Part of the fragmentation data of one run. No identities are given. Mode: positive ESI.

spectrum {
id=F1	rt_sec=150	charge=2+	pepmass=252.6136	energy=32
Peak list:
75.0557 -- 13.23
84.0444 -- 12.98
110.0715 -- 79.98
136.0759 -- 99.90
137.0798 -- 6.68
156.0770 -- 7.93
165.0547 -- 16.48
166.0611 -- 7.20
176.0816 -- 28.34
182.0812 -- 19.64
204.0767 -- 11.15
215.5897 -- 29.91
220.1192 -- 9.30
221.1033 -- 84.47
222.1062 -- 7.42
235.5874 -- 100.00
236.0894 -- 22.28
244.1007 -- 24.62
248.1142 -- 9.03
249.0985 -- 92.43
250.1016 -- 9.78
261.0991 -- 21.81
267.1102 -- 6.96
289.0928 -- 22.16
306.1213 -- 8.55
319.1390 -- 15.41
430.1731 -- 51.66
431.1709 -- 9.74
}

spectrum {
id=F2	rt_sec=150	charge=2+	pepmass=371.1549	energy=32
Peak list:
84.0442 -- 11.53
84.0809 -- 32.59
102.0552 -- 17.60
110.0713 -- 10.63
129.1024 -- 100.00
185.8763 -- 4.26
195.0814 -- 3.83
198.1220 -- 6.98
209.0913 -- 6.72
213.0876 -- 4.46
216.1352 -- 21.52
262.0045 -- 3.66
291.1631 -- 5.20
319.1218 -- 4.72
340.6122 -- 4.51
352.1945 -- 3.99
362.6437 -- 4.64
371.1548 -- 65.58
378.1974 -- 5.51
596.2733 -- 5.30
719.3159 -- 20.90
}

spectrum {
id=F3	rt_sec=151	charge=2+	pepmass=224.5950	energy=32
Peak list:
84.0445 -- 23.50
110.0715 -- 17.16
130.0499 -- 12.49
130.5556 -- 5.58
136.0759 -- 3.86
147.0441 -- 2.52
151.5606 -- 11.19
156.0770 -- 39.92
157.0787 -- 2.73
193.0791 -- 5.30
202.0865 -- 19.14
203.0887 -- 2.30
207.0327 -- 12.16
208.0332 -- 17.18
209.0325 -- 9.00
210.0120 -- 7.10
211.0079 -- 3.34
216.0816 -- 11.70
226.1229 -- 2.92
227.0415 -- 100.00
228.0224 -- 18.65
229.0045 -- 13.32
301.1282 -- 3.68
302.1143 -- 2.64
319.1416 -- 4.84
}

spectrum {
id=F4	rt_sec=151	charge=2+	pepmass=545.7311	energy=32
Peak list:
84.0446 -- 10.65
84.0809 -- 19.06
101.0705 -- 3.55
110.0714 -- 32.74
129.1024 -- 21.94
167.0928 -- 6.29
195.0878 -- 11.32
221.1031 -- 3.76
227.0654 -- 7.95
244.0929 -- 9.15
266.1610 -- 3.39
276.1554 -- 9.46
314.1349 -- 4.60
323.1849 -- 3.27
350.6642 -- 3.88
355.1249 -- 5.66
424.1910 -- 5.00
432.7024 -- 6.59
470.2356 -- 4.39
472.2050 -- 15.76
472.7037 -- 7.07
481.2096 -- 3.42
536.7250 -- 9.36
537.2216 -- 6.41
545.7317 -- 100.00
607.2958 -- 3.74
621.2247 -- 4.04
815.3149 -- 3.47
}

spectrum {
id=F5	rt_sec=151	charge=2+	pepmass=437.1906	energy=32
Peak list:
72.0807 -- 5.65
84.0444 -- 39.70
84.0808 -- 22.86
102.0547 -- 14.73
110.0714 -- 48.56
129.1022 -- 22.61
130.0507 -- 4.53
136.0757 -- 89.16
137.0792 -- 5.09
148.0609 -- 8.18
167.0903 -- 10.83
178.0592 -- 7.47
195.0853 -- 26.25
212.1044 -- 7.86
213.0846 -- 7.04
241.0818 -- 5.02
266.1613 -- 4.10
276.1555 -- 17.79
317.1528 -- 13.67
323.1830 -- 5.14
358.1498 -- 5.94
363.1732 -- 5.89
372.6721 -- 8.69
413.2163 -- 5.29
428.1824 -- 8.99
437.1911 -- 100.00
470.2345 -- 12.62
633.2944 -- 4.14
}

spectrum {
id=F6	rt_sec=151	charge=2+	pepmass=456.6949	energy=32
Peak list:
72.0299 -- 6.57
83.0597 -- 8.20
84.0439 -- 19.84
84.0806 -- 15.52
110.0712 -- 51.17
129.1019 -- 14.34
136.0754 -- 12.72
167.0914 -- 8.17
178.0556 -- 7.21
195.0825 -- 6.77
374.1592 -- 12.40
438.6879 -- 8.67
447.6898 -- 70.75
448.1834 -- 79.10
448.6804 -- 22.12
456.6938 -- 100.00
619.2727 -- 7.50
637.2387 -- 8.37
726.3269 -- 8.07
873.3668 -- 11.07
}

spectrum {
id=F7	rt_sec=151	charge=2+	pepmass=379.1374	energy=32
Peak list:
60.0450 -- 13.68
72.0811 -- 16.27
83.0602 -- 5.66
84.0446 -- 24.00
84.0807 -- 20.52
88.0392 -- 23.84
93.0442 -- 5.64
110.0714 -- 100.00
111.0746 -- 12.43
129.1028 -- 17.19
209.1406 -- 15.37
237.1367 -- 11.68
253.0917 -- 5.48
298.6039 -- 8.80
313.6091 -- 7.36
326.6223 -- 6.41
333.1059 -- 7.50
334.1483 -- 5.26
335.6220 -- 19.58
342.1252 -- 5.99
348.1176 -- 8.28
357.1201 -- 8.97
364.1354 -- 12.46
364.6301 -- 6.29
370.1263 -- 22.91
373.9218 -- 10.60
379.1348 -- 71.00
475.2288 -- 5.22
}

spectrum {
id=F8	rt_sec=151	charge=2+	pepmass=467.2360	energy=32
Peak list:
70.0655 -- 2.81
72.0811 -- 3.89
75.1610 -- 2.90
83.0601 -- 5.13
84.0449 -- 3.69
93.0440 -- 3.04
101.0707 -- 3.21
110.0715 -- 100.00
112.0862 -- 3.94
147.0756 -- 2.83
155.0931 -- 8.08
156.0778 -- 22.95
249.0982 -- 4.82
266.1223 -- 7.93
272.1372 -- 3.23
381.1777 -- 2.92
398.7061 -- 10.68
449.7202 -- 4.39
458.7243 -- 4.51
467.2357 -- 89.06
659.3386 -- 4.30
796.3925 -- 4.24
}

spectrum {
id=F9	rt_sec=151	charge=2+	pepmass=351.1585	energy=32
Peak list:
51.4459 -- 18.69
72.0810 -- 23.01
84.0444 -- 95.21
84.0807 -- 37.48
86.3623 -- 22.19
102.0548 -- 34.16
110.0705 -- 28.10
129.1025 -- 100.00
140.0703 -- 70.41
145.0605 -- 22.55
149.7701 -- 19.65
167.0819 -- 28.05
181.0616 -- 26.25
185.0910 -- 38.84
195.0790 -- 26.61
213.0869 -- 22.17
333.1548 -- 24.79
489.2321 -- 21.09
}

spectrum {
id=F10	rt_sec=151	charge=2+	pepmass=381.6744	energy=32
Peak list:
60.0451 -- 16.42
70.0292 -- 11.62
70.0653 -- 67.63
84.0446 -- 87.79
84.0812 -- 44.97
88.0398 -- 20.45
102.0556 -- 33.33
110.0715 -- 100.00
129.1028 -- 32.67
130.0503 -- 19.02
133.0605 -- 30.66
136.0757 -- 55.71
163.0727 -- 13.72
167.0931 -- 16.02
178.0603 -- 18.16
181.0615 -- 12.66
195.0886 -- 38.33
202.0874 -- 11.55
227.0652 -- 12.88
244.0938 -- 20.10
247.1094 -- 17.44
265.1215 -- 13.39
324.0762 -- 15.15
372.6702 -- 73.05
373.1701 -- 23.80
436.2195 -- 12.16
470.2386 -- 13.35
758.8459 -- 11.94
}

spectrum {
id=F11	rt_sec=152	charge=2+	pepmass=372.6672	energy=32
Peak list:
70.0652 -- 100.00
84.0446 -- 24.76
84.0810 -- 13.26
87.0558 -- 36.43
88.0394 -- 19.08
102.0554 -- 20.91
110.0716 -- 12.25
116.0708 -- 73.19
120.0813 -- 12.10
129.1023 -- 19.02
136.0755 -- 15.80
199.0724 -- 14.07
216.0965 -- 22.75
226.0821 -- 13.54
244.0953 -- 9.27
255.1107 -- 11.96
272.1402 -- 12.38
326.1246 -- 17.49
334.6369 -- 9.52
355.6407 -- 29.00
364.1574 -- 10.25
372.6711 -- 29.27
386.2086 -- 9.13
458.0811 -- 8.27
501.2411 -- 40.87
608.9017 -- 8.26
630.2657 -- 10.83
640.2656 -- 8.72
}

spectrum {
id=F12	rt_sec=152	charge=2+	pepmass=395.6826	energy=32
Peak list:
70.0286 -- 9.55
72.0809 -- 66.75
84.0445 -- 60.25
84.0810 -- 36.84
88.0392 -- 15.17
101.0709 -- 15.10
102.0545 -- 23.99
110.0708 -- 14.12
120.0808 -- 12.28
129.1024 -- 100.00
134.0443 -- 21.58
157.0968 -- 7.49
159.0772 -- 18.16
181.0606 -- 17.71
222.1222 -- 8.34
226.1187 -- 12.82
227.0667 -- 11.00
239.1510 -- 20.12
240.1335 -- 34.45
262.1390 -- 42.68
284.0876 -- 12.99
337.1510 -- 29.59
355.1597 -- 54.64
372.1871 -- 17.65
373.1722 -- 45.83
383.1564 -- 10.73
390.1951 -- 21.55
500.2309 -- 10.00
}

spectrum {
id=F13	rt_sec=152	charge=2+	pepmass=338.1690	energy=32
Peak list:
60.0443 -- 16.65
72.0810 -- 100.00
84.0446 -- 99.46
84.0804 -- 58.64
101.0707 -- 28.20
102.0544 -- 29.59
102.8074 -- 16.56
110.0715 -- 36.43
129.1022 -- 99.71
130.0867 -- 28.12
144.1988 -- 13.81
147.1139 -- 68.36
176.0685 -- 20.92
181.0608 -- 22.67
181.4330 -- 16.21
240.1318 -- 19.12
257.1608 -- 33.79
258.1453 -- 94.78
275.1716 -- 31.64
355.1580 -- 62.70
431.2638 -- 22.02
625.4924 -- 16.88
}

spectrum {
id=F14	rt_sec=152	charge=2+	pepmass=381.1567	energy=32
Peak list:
53.9844 -- 16.06
60.0446 -- 25.98
70.0652 -- 74.46
74.0608 -- 20.92
84.0446 -- 58.15
84.0807 -- 32.79
102.0552 -- 19.63
110.0712 -- 100.00
129.1028 -- 34.50
129.8444 -- 15.49
133.0621 -- 22.51
136.0751 -- 28.00
195.0875 -- 16.80
247.1061 -- 20.79
329.4957 -- 14.01
372.6694 -- 42.09
470.2253 -- 20.45
508.2587 -- 17.21
}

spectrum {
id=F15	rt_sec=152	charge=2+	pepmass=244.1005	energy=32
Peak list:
84.0437 -- 10.74
110.0712 -- 48.01
119.0482 -- 8.64
129.1013 -- 14.55
131.0515 -- 12.99
136.0758 -- 100.00
137.0786 -- 7.24
145.0492 -- 7.09
150.0653 -- 11.00
165.0556 -- 19.27
166.0585 -- 7.27
176.0823 -- 27.98
182.0806 -- 15.21
184.0277 -- 8.14
202.0372 -- 9.82
204.0761 -- 8.11
215.5899 -- 21.90
221.0660 -- 9.20
221.1042 -- 81.37
226.0664 -- 15.13
229.9301 -- 9.90
235.5870 -- 78.62
236.0854 -- 15.25
249.0985 -- 81.67
250.0991 -- 6.77
261.0995 -- 35.06
289.0934 -- 32.44
430.1686 -- 29.41
}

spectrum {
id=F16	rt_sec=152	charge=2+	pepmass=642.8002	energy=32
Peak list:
110.0718 -- 13.53
129.1027 -- 3.69
159.0762 -- 2.53
169.0974 -- 3.54
187.0719 -- 2.13
187.1081 -- 3.24
215.1015 -- 8.02
253.0939 -- 5.04
262.1556 -- 2.29
385.6994 -- 5.42
390.2163 -- 4.33
443.2166 -- 2.26
505.2445 -- 2.82
518.3145 -- 5.98
526.7397 -- 2.87
527.2427 -- 2.76
535.7518 -- 12.21
536.2542 -- 4.90
578.7465 -- 4.87
579.2454 -- 3.02
584.2635 -- 1.74
593.2599 -- 6.37
633.3301 -- 4.28
633.7986 -- 7.06
634.3033 -- 7.76
642.8007 -- 100.00
767.2798 -- 2.07
770.3902 -- 6.60
}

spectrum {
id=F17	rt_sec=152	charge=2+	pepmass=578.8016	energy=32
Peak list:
84.0445 -- 3.95
84.0809 -- 9.22
101.0709 -- 2.98
102.0546 -- 2.94
110.0714 -- 12.70
129.1024 -- 26.27
130.0500 -- 6.85
140.0709 -- 5.68
147.0764 -- 9.08
168.0647 -- 3.22
186.1245 -- 5.96
195.0871 -- 7.16
203.1029 -- 14.56
217.0812 -- 2.79
231.0969 -- 10.08
234.1089 -- 9.00
240.1342 -- 9.34
251.1495 -- 3.68
323.1830 -- 5.08
419.2231 -- 7.07
463.7559 -- 5.11
464.2606 -- 2.75
556.2844 -- 8.93
557.2832 -- 2.77
569.7917 -- 2.93
570.2934 -- 3.43
578.8024 -- 100.00
601.3227 -- 3.29
}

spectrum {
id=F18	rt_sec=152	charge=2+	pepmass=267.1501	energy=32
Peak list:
60.0446 -- 3.69
84.0808 -- 23.63
86.0964 -- 14.65
106.0499 -- 9.63
129.1024 -- 100.00
130.1067 -- 4.98
147.1130 -- 3.62
183.1125 -- 6.37
198.1237 -- 24.32
209.0911 -- 4.29
219.1349 -- 5.26
226.1190 -- 36.99
227.1190 -- 3.98
244.1292 -- 56.49
245.1312 -- 5.20
260.1967 -- 14.97
267.1505 -- 5.64
312.1928 -- 3.50
322.1737 -- 3.92
329.2190 -- 7.93
339.2021 -- 9.11
340.1886 -- 6.10
347.2262 -- 5.44
357.2130 -- 25.39
358.2151 -- 4.90
444.2459 -- 6.41
462.2554 -- 38.06
463.2618 -- 7.56
}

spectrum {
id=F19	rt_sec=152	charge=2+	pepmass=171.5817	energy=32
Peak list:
72.0445 -- 15.88
78.9495 -- 9.69
79.9483 -- 8.41
83.0853 -- 5.83
89.0710 -- 31.38
100.0753 -- 6.17
106.9633 -- 7.13
110.0710 -- 7.24
114.9706 -- 10.14
115.9695 -- 10.79
126.1280 -- 5.25
128.9854 -- 8.70
129.9852 -- 8.11
130.9819 -- 8.70
132.0812 -- 6.23
139.0015 -- 5.74
140.0064 -- 5.30
140.0660 -- 11.28
143.0017 -- 5.08
144.0009 -- 5.11
154.1227 -- 100.00
155.1176 -- 12.98
157.0180 -- 65.95
157.9892 -- 6.28
158.0169 -- 63.56
158.9883 -- 5.45
163.0686 -- 5.98
170.0603 -- 7.14
}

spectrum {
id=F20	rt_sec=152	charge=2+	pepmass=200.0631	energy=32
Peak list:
55.9344 -- 13.77
84.9594 -- 12.19
86.0960 -- 18.73
98.0960 -- 52.09
98.4710 -- 9.49
154.0598 -- 8.89
154.1591 -- 25.23
154.9408 -- 11.27
157.9902 -- 90.04
158.0160 -- 15.11
164.5630 -- 24.27
171.6513 -- 8.49
173.5661 -- 8.47
175.9990 -- 28.02
183.9126 -- 100.00
201.9236 -- 53.32
219.9301 -- 10.36
}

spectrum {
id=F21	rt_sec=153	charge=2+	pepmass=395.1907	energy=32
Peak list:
70.0290 -- 6.98
72.0808 -- 55.96
84.0444 -- 46.78
84.0808 -- 37.06
88.0391 -- 9.62
101.0709 -- 19.20
102.0553 -- 18.82
110.0711 -- 25.95
120.0809 -- 23.54
129.1023 -- 100.00
134.0451 -- 19.19
173.0557 -- 4.87
181.0610 -- 14.33
209.0559 -- 5.36
222.1244 -- 7.76
226.1212 -- 6.19
227.0656 -- 9.89
239.1513 -- 22.68
240.1351 -- 27.34
245.1133 -- 4.83
262.1393 -- 40.45
284.0885 -- 8.17
337.1528 -- 29.83
355.1601 -- 52.64
372.1872 -- 18.49
373.1707 -- 45.24
383.1558 -- 10.61
390.1996 -- 18.74
}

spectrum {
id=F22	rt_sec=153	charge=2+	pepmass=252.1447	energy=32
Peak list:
75.0556 -- 12.96
84.0445 -- 42.38
86.0966 -- 10.26
110.0717 -- 64.89
129.1030 -- 20.59
130.0506 -- 19.52
136.0757 -- 93.07
165.0553 -- 16.58
175.1202 -- 11.58
176.0822 -- 23.40
181.0992 -- 16.78
182.0828 -- 21.34
199.0941 -- 11.07
204.0779 -- 10.33
215.5896 -- 34.28
220.1204 -- 12.67
221.1031 -- 84.03
221.5898 -- 8.93
235.5866 -- 100.00
244.0972 -- 24.44
248.1156 -- 8.75
249.0978 -- 91.55
261.1011 -- 19.30
286.1523 -- 20.79
288.1108 -- 8.17
289.0944 -- 20.76
319.1419 -- 17.58
430.1704 -- 58.98
}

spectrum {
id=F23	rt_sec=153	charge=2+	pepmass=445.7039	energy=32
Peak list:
70.0650 -- 26.31
84.0453 -- 57.29
84.0808 -- 60.74
101.0716 -- 15.97
102.0551 -- 27.69
106.0504 -- 39.43
110.0712 -- 100.00
115.0870 -- 32.02
129.1019 -- 88.82
136.0762 -- 51.53
156.7701 -- 13.30
167.0882 -- 14.62
172.4426 -- 13.89
195.0842 -- 22.22
212.1031 -- 13.28
213.0817 -- 12.46
226.1216 -- 15.24
227.1037 -- 13.67
273.4877 -- 11.94
276.1558 -- 20.55
317.1452 -- 16.45
340.1609 -- 22.26
358.1705 -- 33.01
363.1717 -- 21.64
427.1870 -- 30.47
436.6891 -- 52.83
437.1902 -- 78.87
437.6906 -- 27.74
}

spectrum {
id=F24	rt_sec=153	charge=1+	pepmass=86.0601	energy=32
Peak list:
69.0336 -- 5.17
86.0601 -- 100.00
}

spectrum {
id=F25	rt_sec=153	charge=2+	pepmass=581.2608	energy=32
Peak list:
84.0445 -- 15.72
84.0808 -- 16.70
105.0660 -- 100.00
129.1024 -- 75.29
157.0974 -- 12.11
164.0347 -- 11.74
181.0609 -- 41.48
185.0909 -- 11.49
186.1239 -- 32.13
199.0709 -- 21.07
204.1331 -- 14.14
216.0980 -- 99.95
244.0930 -- 14.23
261.1552 -- 22.51
331.1248 -- 25.32
348.1914 -- 13.16
370.2142 -- 20.32
445.2404 -- 65.23
532.2747 -- 22.66
572.2570 -- 10.45
572.7543 -- 19.23
581.2606 -- 53.22
703.3376 -- 33.86
704.3349 -- 9.55
814.3566 -- 10.88
831.4008 -- 14.90
946.4218 -- 54.15
947.4255 -- 20.97
}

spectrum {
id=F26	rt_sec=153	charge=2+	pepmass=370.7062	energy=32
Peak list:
84.0808 -- 14.89
86.0964 -- 38.33
87.0553 -- 14.81
110.0714 -- 100.00
111.0744 -- 3.64
129.1022 -- 25.00
132.1020 -- 6.15
138.0667 -- 4.65
155.0930 -- 17.71
166.0859 -- 3.25
191.0809 -- 3.08
212.0959 -- 5.49
221.1029 -- 3.10
229.1192 -- 4.95
246.1447 -- 3.50
249.0981 -- 10.97
266.1244 -- 17.14
296.1534 -- 4.52
296.6464 -- 6.94
305.1526 -- 5.91
305.6524 -- 6.09
314.1650 -- 11.05
348.1963 -- 4.98
353.1880 -- 3.44
362.1936 -- 7.28
367.1734 -- 3.09
370.7058 -- 53.42
495.2686 -- 3.91
}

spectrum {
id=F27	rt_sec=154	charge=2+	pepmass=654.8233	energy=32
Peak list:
101.0711 -- 5.18
105.0655 -- 4.02
106.0500 -- 4.47
110.0719 -- 3.19
129.1024 -- 49.10
171.1142 -- 2.83
175.0720 -- 2.53
180.1140 -- 2.47
181.0626 -- 2.75
186.1249 -- 5.26
187.1080 -- 3.47
193.0832 -- 5.52
216.0984 -- 11.03
225.1357 -- 3.42
226.1185 -- 2.95
240.1376 -- 4.35
243.1456 -- 3.79
330.1841 -- 3.66
408.1668 -- 2.62
503.2632 -- 2.69
558.7881 -- 5.71
559.2827 -- 4.39
602.3063 -- 8.58
602.7996 -- 3.91
645.8150 -- 6.90
646.3173 -- 8.34
654.8245 -- 100.00
901.4765 -- 4.09
}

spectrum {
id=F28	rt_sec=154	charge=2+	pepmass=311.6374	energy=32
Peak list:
60.0447 -- 34.62
70.0653 -- 13.00
72.0811 -- 24.19
84.0445 -- 16.06
84.0813 -- 14.71
86.0965 -- 10.15
88.0394 -- 12.06
101.0714 -- 11.39
105.0658 -- 12.66
106.0501 -- 44.82
110.0719 -- 75.44
127.0858 -- 11.44
136.0767 -- 14.23
137.0788 -- 12.36
142.0874 -- 14.53
147.0780 -- 17.31
148.0804 -- 11.28
156.0770 -- 10.99
169.1028 -- 9.33
172.4661 -- 7.90
187.1083 -- 100.00
188.1128 -- 9.49
193.0823 -- 11.77
215.1042 -- 22.58
216.1002 -- 28.81
267.1076 -- 9.10
268.0900 -- 10.88
412.3250 -- 7.51
}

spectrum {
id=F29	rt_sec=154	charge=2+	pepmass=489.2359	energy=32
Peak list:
70.0652 -- 8.27
77.6762 -- 4.48
82.4279 -- 4.35
84.0811 -- 4.91
104.8140 -- 3.48
110.0721 -- 7.92
112.0869 -- 5.95
125.0708 -- 7.20
128.8086 -- 3.81
143.0836 -- 5.11
152.6684 -- 5.46
168.4368 -- 4.61
175.1178 -- 10.33
183.6226 -- 4.08
189.9495 -- 4.82
231.7854 -- 4.52
394.6258 -- 11.91
474.2319 -- 20.57
474.7292 -- 11.22
489.2372 -- 100.00
723.2046 -- 5.38
}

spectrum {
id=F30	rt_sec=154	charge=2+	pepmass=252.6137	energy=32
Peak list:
70.0652 -- 21.64
82.0650 -- 18.76
84.0445 -- 100.00
85.0281 -- 14.72
88.0390 -- 12.93
108.0446 -- 30.25
110.0729 -- 26.39
112.0870 -- 14.04
116.0714 -- 13.42
129.1023 -- 17.99
130.0500 -- 18.13
136.0395 -- 18.90
136.0760 -- 28.08
154.0484 -- 26.42
175.1196 -- 38.43
181.0995 -- 25.49
197.0970 -- 16.72
199.0950 -- 60.11
207.1115 -- 16.52
211.0955 -- 48.61
220.0999 -- 18.58
221.1033 -- 22.84
225.0919 -- 32.47
234.0963 -- 14.95
235.5878 -- 19.80
249.0974 -- 19.65
286.1507 -- 85.99
287.1482 -- 19.24
}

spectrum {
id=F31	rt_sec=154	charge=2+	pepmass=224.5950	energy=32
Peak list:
84.0437 -- 3.08
156.0775 -- 5.16
202.0858 -- 2.18
207.0325 -- 15.12
208.0332 -- 23.01
209.0263 -- 10.30
210.0123 -- 7.84
211.0040 -- 2.77
226.1231 -- 2.91
227.0414 -- 100.00
228.0224 -- 16.37
229.0038 -- 14.20
}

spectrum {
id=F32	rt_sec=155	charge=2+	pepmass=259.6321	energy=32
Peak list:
70.0652 -- 25.39
72.0809 -- 33.37
84.0445 -- 9.74
85.0285 -- 28.69
88.0394 -- 29.57
99.0442 -- 27.00
102.0548 -- 14.73
112.0873 -- 15.62
127.0867 -- 25.44
130.0503 -- 13.87
142.0863 -- 14.27
148.0609 -- 12.76
152.0706 -- 21.98
157.1083 -- 7.58
169.0966 -- 7.87
170.0804 -- 7.65
175.1047 -- 10.15
175.1168 -- 9.11
187.1080 -- 85.11
201.0763 -- 11.05
207.1116 -- 7.07
239.1503 -- 9.96
242.1129 -- 16.78
286.1512 -- 21.06
287.1356 -- 14.76
304.1613 -- 100.00
305.1624 -- 10.07
403.2304 -- 17.64
}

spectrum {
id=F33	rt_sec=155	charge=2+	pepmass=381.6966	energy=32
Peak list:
60.0449 -- 8.24
70.0654 -- 5.21
72.0812 -- 13.93
72.8977 -- 3.91
84.0810 -- 10.17
87.0552 -- 7.42
88.0400 -- 11.47
93.0453 -- 4.26
98.1390 -- 4.39
106.0515 -- 4.54
110.0714 -- 100.00
128.4137 -- 4.29
129.1032 -- 8.67
155.0932 -- 5.62
164.1173 -- 5.91
209.1412 -- 12.65
237.1357 -- 7.21
291.1512 -- 4.61
325.1551 -- 7.69
352.1633 -- 6.01
377.1763 -- 11.98
381.6942 -- 56.84
386.0143 -- 6.25
479.2370 -- 6.20
512.2445 -- 4.26
}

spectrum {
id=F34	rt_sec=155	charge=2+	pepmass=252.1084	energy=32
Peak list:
70.0655 -- 18.20
82.0652 -- 18.63
84.0445 -- 100.00
85.0284 -- 17.30
102.0552 -- 12.36
108.0447 -- 31.59
110.0721 -- 9.75
112.0872 -- 11.26
116.0713 -- 18.86
130.0502 -- 11.38
136.0410 -- 17.82
136.0759 -- 11.93
154.0484 -- 26.56
175.1193 -- 46.78
181.0976 -- 22.20
189.1019 -- 11.52
197.0982 -- 16.83
199.0955 -- 74.56
199.5954 -- 14.50
207.1113 -- 21.44
211.0952 -- 42.09
220.1016 -- 15.94
225.0945 -- 29.27
234.0988 -- 15.26
249.0981 -- 11.35
286.1513 -- 84.91
287.1466 -- 14.43
304.1603 -- 20.15
}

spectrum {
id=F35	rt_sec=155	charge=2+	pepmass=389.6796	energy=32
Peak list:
84.0809 -- 4.62
86.0964 -- 23.96
110.0716 -- 14.69
138.0668 -- 3.58
189.5635 -- 8.61
227.5789 -- 4.56
236.0922 -- 7.72
236.5879 -- 4.51
237.1000 -- 11.17
244.6059 -- 13.67
245.0998 -- 15.87
253.6116 -- 15.14
266.6197 -- 9.60
293.6067 -- 13.34
302.6122 -- 15.31
311.1241 -- 48.17
311.6251 -- 7.23
324.1331 -- 4.06
324.6250 -- 10.63
333.1374 -- 52.15
333.6387 -- 10.44
350.1472 -- 4.92
359.1606 -- 5.30
367.6665 -- 52.39
368.1681 -- 14.69
380.6805 -- 5.19
389.6797 -- 100.00
506.2139 -- 4.69
}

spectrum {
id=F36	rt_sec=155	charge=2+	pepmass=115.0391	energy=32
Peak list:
55.0183 -- 22.79
59.0497 -- 33.13
69.0338 -- 39.62
69.0702 -- 38.75
70.0292 -- 15.15
70.0653 -- 100.00
72.0441 -- 17.57
72.0955 -- 11.51
73.0394 -- 16.32
73.0647 -- 19.84
87.0077 -- 28.64
87.0441 -- 69.87
87.0556 -- 52.15
87.0925 -- 24.55
96.9376 -- 13.59
97.0287 -- 24.78
97.0660 -- 12.12
98.0236 -- 12.30
115.0385 -- 47.02
119.4320 -- 10.85
}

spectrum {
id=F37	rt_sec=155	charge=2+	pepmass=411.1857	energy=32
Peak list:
60.0448 -- 10.40
70.0650 -- 8.16
72.0811 -- 14.26
84.0448 -- 23.40
86.0604 -- 11.52
88.0395 -- 14.11
101.0720 -- 8.95
110.0716 -- 100.00
111.0742 -- 11.83
112.0869 -- 9.25
115.0860 -- 8.80
116.0707 -- 11.23
125.0711 -- 13.26
129.1024 -- 8.37
155.0839 -- 14.73
158.0932 -- 8.81
173.0921 -- 59.52
175.1210 -- 23.61
183.0771 -- 12.10
201.0893 -- 32.13
209.1419 -- 14.43
237.1324 -- 12.13
304.1594 -- 15.32
367.6731 -- 13.26
402.1833 -- 10.62
534.2522 -- 16.66
621.2845 -- 30.74
622.2910 -- 11.63
}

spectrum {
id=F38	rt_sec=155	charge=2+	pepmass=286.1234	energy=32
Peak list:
60.0448 -- 11.06
60.0560 -- 16.13
70.0653 -- 100.00
84.0445 -- 25.62
84.0809 -- 9.02
86.0966 -- 10.33
88.0395 -- 10.52
98.0605 -- 11.73
102.0551 -- 21.97
106.0494 -- 25.03
112.0872 -- 50.63
115.0865 -- 9.12
129.1028 -- 14.54
130.0504 -- 10.57
140.0826 -- 18.80
157.1087 -- 70.55
213.5605 -- 10.15
222.0719 -- 10.57
226.1181 -- 10.09
227.1026 -- 34.85
234.0721 -- 8.99
234.5871 -- 18.71
262.1137 -- 31.77
268.1428 -- 18.80
269.1252 -- 12.43
269.9806 -- 10.98
277.5876 -- 9.47
470.1966 -- 10.60
}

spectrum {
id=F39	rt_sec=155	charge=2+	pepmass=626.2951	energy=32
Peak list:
101.0710 -- 3.37
110.0716 -- 12.90
113.0711 -- 3.22
129.1026 -- 4.01
141.0658 -- 2.27
158.0927 -- 7.09
209.0560 -- 2.42
226.0817 -- 2.68
269.1246 -- 2.13
324.0847 -- 2.19
384.1527 -- 2.44
431.2740 -- 7.03
559.7844 -- 4.49
568.3298 -- 6.33
582.7811 -- 3.31
595.3035 -- 2.80
595.7902 -- 9.99
596.2814 -- 3.47
604.3009 -- 100.00
604.7990 -- 45.09
626.2989 -- 8.22
696.3857 -- 2.26
824.4454 -- 4.20
939.4790 -- 3.45
}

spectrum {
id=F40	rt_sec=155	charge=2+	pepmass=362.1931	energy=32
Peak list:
84.0807 -- 16.16
86.0965 -- 46.88
87.0551 -- 4.39
110.0714 -- 100.00
111.0735 -- 4.01
129.1021 -- 15.82
138.0654 -- 3.81
155.0930 -- 15.05
165.1021 -- 4.70
191.0812 -- 6.14
201.1226 -- 7.21
209.0935 -- 5.03
226.1187 -- 7.18
249.1007 -- 10.40
266.1254 -- 18.66
279.1274 -- 4.92
287.6415 -- 4.43
296.1541 -- 4.57
296.6462 -- 36.52
297.1456 -- 9.85
305.1374 -- 5.61
305.6511 -- 4.98
339.1929 -- 5.47
344.6762 -- 3.78
348.1991 -- 7.06
353.1881 -- 14.43
353.6909 -- 6.63
362.1932 -- 59.96
}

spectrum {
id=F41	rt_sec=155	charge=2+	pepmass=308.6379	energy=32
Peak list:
70.0288 -- 29.16
70.0653 -- 100.00
74.0234 -- 9.68
88.0387 -- 8.95
112.0867 -- 9.13
115.0864 -- 4.15
116.0706 -- 64.10
117.0737 -- 3.90
212.1021 -- 3.55
218.8686 -- 6.94
231.0556 -- 3.78
251.5991 -- 27.25
252.1015 -- 7.10
255.1071 -- 11.60
258.8618 -- 5.15
272.1331 -- 9.55
291.0828 -- 5.45
300.1264 -- 7.80
315.1756 -- 5.02
358.1866 -- 3.74
359.1675 -- 3.82
386.2009 -- 10.25
387.1611 -- 24.47
388.1649 -- 3.51
473.2102 -- 5.36
501.2141 -- 22.39
502.1909 -- 27.37
503.1899 -- 5.18
}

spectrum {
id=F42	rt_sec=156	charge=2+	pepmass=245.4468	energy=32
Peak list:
70.0651 -- 11.83
84.0809 -- 27.25
86.0965 -- 57.91
104.1071 -- 15.17
110.0713 -- 17.25
113.0346 -- 67.29
129.1014 -- 12.56
131.0577 -- 13.28
131.9741 -- 17.55
157.9906 -- 11.74
166.0872 -- 19.32
182.1171 -- 26.17
183.9120 -- 37.40
187.1060 -- 14.88
189.5629 -- 20.36
200.0003 -- 27.69
200.1284 -- 100.00
201.1225 -- 13.43
212.0919 -- 18.95
213.9219 -- 21.92
218.0110 -- 54.00
218.1386 -- 21.37
227.9379 -- 21.01
228.1243 -- 53.71
239.7711 -- 36.67
245.4465 -- 14.88
253.6092 -- 17.80
262.1394 -- 11.55
}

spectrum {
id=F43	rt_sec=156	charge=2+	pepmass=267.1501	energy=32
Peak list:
84.0806 -- 21.84
86.0962 -- 14.99
91.7482 -- 5.81
106.0491 -- 16.17
110.6742 -- 5.04
111.2843 -- 5.14
115.5693 -- 5.87
129.1023 -- 100.00
136.0618 -- 11.37
198.1233 -- 25.00
209.0913 -- 6.25
219.1320 -- 7.96
226.1187 -- 40.09
227.1121 -- 5.57
244.1286 -- 55.13
260.1967 -- 16.43
274.2412 -- 6.82
339.2004 -- 10.63
347.2245 -- 10.89
357.2116 -- 37.52
458.0219 -- 5.46
462.2527 -- 34.99
463.2430 -- 5.74
}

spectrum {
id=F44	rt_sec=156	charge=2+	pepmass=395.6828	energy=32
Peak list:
70.0291 -- 6.87
72.0809 -- 58.74
84.0444 -- 59.08
84.0810 -- 34.45
88.0396 -- 8.04
101.0707 -- 15.41
102.0551 -- 20.02
110.0711 -- 19.04
120.0815 -- 11.02
129.1024 -- 100.00
134.0446 -- 23.27
181.0604 -- 13.89
222.1246 -- 6.48
226.1209 -- 11.44
227.0638 -- 12.09
239.1500 -- 19.98
240.1342 -- 35.99
262.1400 -- 41.60
267.0560 -- 12.45
284.0897 -- 10.71
337.1503 -- 28.34
355.1606 -- 51.22
356.1673 -- 6.98
372.1870 -- 21.24
373.1721 -- 46.22
374.1748 -- 7.07
383.1553 -- 12.37
390.1989 -- 18.74
}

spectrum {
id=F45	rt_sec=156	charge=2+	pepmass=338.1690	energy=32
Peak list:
72.0809 -- 71.48
84.0446 -- 73.83
84.0806 -- 38.18
88.0392 -- 10.35
101.0710 -- 25.88
102.0548 -- 26.29
129.1024 -- 100.00
130.0864 -- 37.45
139.0495 -- 8.53
147.1131 -- 56.54
157.0973 -- 13.56
181.0616 -- 40.06
199.0718 -- 24.56
209.0554 -- 8.53
216.1337 -- 8.05
226.1196 -- 10.72
227.0665 -- 35.77
239.1502 -- 9.13
240.1350 -- 16.47
257.1595 -- 35.62
258.1445 -- 91.60
259.1463 -- 8.51
275.1698 -- 33.81
338.1683 -- 8.00
355.1637 -- 44.70
383.1557 -- 8.88
414.2328 -- 7.98
431.2585 -- 36.79
}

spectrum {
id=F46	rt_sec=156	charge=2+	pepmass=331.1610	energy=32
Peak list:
70.0652 -- 22.91
72.0808 -- 33.72
84.0444 -- 69.63
102.0550 -- 63.62
112.0870 -- 17.21
115.0865 -- 11.27
130.0501 -- 28.52
148.0603 -- 19.82
157.1086 -- 18.29
183.1130 -- 100.00
184.1154 -- 8.91
201.1237 -- 9.48
211.1073 -- 13.56
234.6316 -- 7.30
241.0816 -- 7.39
248.6301 -- 6.51
290.1473 -- 7.86
304.1467 -- 14.36
339.2136 -- 6.68
367.2087 -- 33.01
368.2098 -- 7.12
369.1894 -- 7.03
397.1826 -- 27.91
415.1944 -- 12.87
433.2038 -- 18.08
468.2553 -- 19.96
496.2522 -- 32.23
497.2544 -- 7.90
}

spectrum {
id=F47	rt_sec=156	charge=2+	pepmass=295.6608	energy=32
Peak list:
60.0447 -- 29.96
69.0700 -- 17.61
84.0445 -- 31.62
84.0809 -- 18.74
86.0964 -- 39.48
88.0390 -- 9.02
102.0552 -- 15.81
106.0500 -- 100.00
110.0716 -- 5.58
129.1024 -- 60.40
208.1082 -- 8.97
209.0933 -- 8.73
211.6237 -- 10.53
220.1373 -- 22.11
220.6372 -- 5.47
226.1199 -- 26.32
231.1413 -- 6.61
259.1373 -- 7.03
277.1476 -- 15.99
336.1693 -- 5.64
337.1483 -- 20.36
354.1761 -- 13.09
371.2045 -- 11.29
439.2669 -- 5.44
449.2492 -- 5.45
450.2370 -- 6.94
467.2589 -- 20.63
468.2626 -- 5.40
}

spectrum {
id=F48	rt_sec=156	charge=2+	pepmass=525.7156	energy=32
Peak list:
83.0605 -- 3.45
93.0448 -- 3.27
110.0714 -- 100.00
111.0751 -- 3.22
130.0502 -- 2.17
138.0663 -- 4.93
147.0761 -- 2.48
164.1182 -- 13.13
209.1398 -- 31.84
210.1427 -- 2.31
237.1346 -- 17.69
253.0932 -- 7.34
262.1027 -- 3.24
334.1512 -- 2.58
381.1698 -- 3.84
395.1685 -- 2.62
399.1635 -- 4.00
452.6809 -- 10.24
453.1827 -- 3.85
516.7115 -- 3.10
517.2070 -- 3.63
525.7167 -- 53.56
553.2007 -- 2.27
652.2681 -- 4.81
668.2261 -- 2.41
814.2983 -- 8.12
815.2936 -- 2.20
913.3690 -- 2.42
}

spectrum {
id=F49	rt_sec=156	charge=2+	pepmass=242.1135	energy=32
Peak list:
55.0546 -- 29.25
70.0652 -- 50.15
72.0809 -- 51.12
84.0445 -- 51.86
98.0237 -- 21.53
102.0552 -- 34.91
110.0237 -- 37.65
112.0869 -- 42.07
119.5682 -- 14.32
130.0501 -- 53.12
146.5735 -- 16.25
148.0609 -- 28.88
152.0707 -- 100.00
157.1080 -- 15.91
159.5814 -- 20.98
168.5874 -- 25.29
170.0808 -- 12.13
183.9125 -- 69.58
201.9221 -- 24.77
209.1034 -- 14.05
219.1111 -- 19.13
227.9388 -- 29.35
239.1501 -- 16.52
242.1110 -- 18.84
286.1506 -- 50.34
304.1612 -- 50.05
336.1689 -- 12.52
384.1485 -- 12.06
}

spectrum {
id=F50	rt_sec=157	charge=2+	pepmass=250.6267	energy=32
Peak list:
55.0547 -- 11.55
70.0289 -- 12.56
70.0653 -- 53.61
72.0808 -- 48.00
84.0445 -- 45.58
88.0396 -- 33.96
99.0916 -- 14.82
102.0552 -- 47.68
110.0240 -- 16.38
110.0713 -- 11.21
112.0873 -- 45.24
115.0870 -- 10.99
127.0863 -- 41.75
130.0500 -- 34.57
136.0756 -- 12.20
141.1025 -- 49.58
148.0608 -- 13.96
152.0706 -- 59.08
157.1086 -- 32.08
169.0967 -- 23.71
175.1042 -- 18.36
187.1078 -- 59.77
227.1026 -- 10.72
239.1514 -- 22.28
286.1509 -- 100.00
287.1506 -- 16.26
304.1620 -- 42.29
353.1943 -- 13.23
}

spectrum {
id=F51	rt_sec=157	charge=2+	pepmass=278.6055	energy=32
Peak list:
72.0809 -- 6.27
84.0441 -- 5.15
84.0807 -- 4.26
102.0549 -- 6.06
135.5598 -- 4.07
144.5657 -- 3.26
149.0239 -- 12.23
156.5704 -- 11.06
165.5763 -- 20.25
174.5809 -- 13.31
184.0672 -- 12.08
185.1039 -- 7.10
190.0921 -- 3.47
193.0742 -- 6.93
205.0791 -- 51.81
205.5783 -- 11.32
214.0367 -- 3.78
214.0844 -- 100.00
214.5867 -- 13.22
221.0929 -- 12.96
223.0903 -- 35.33
223.5910 -- 3.16
255.6030 -- 6.46
261.8908 -- 3.64
269.5989 -- 12.24
270.0908 -- 3.34
278.6062 -- 38.48
367.1205 -- 3.67
}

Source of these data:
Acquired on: Thermo Q Exactive HF-X Orbitrap
Run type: pooled QC
Run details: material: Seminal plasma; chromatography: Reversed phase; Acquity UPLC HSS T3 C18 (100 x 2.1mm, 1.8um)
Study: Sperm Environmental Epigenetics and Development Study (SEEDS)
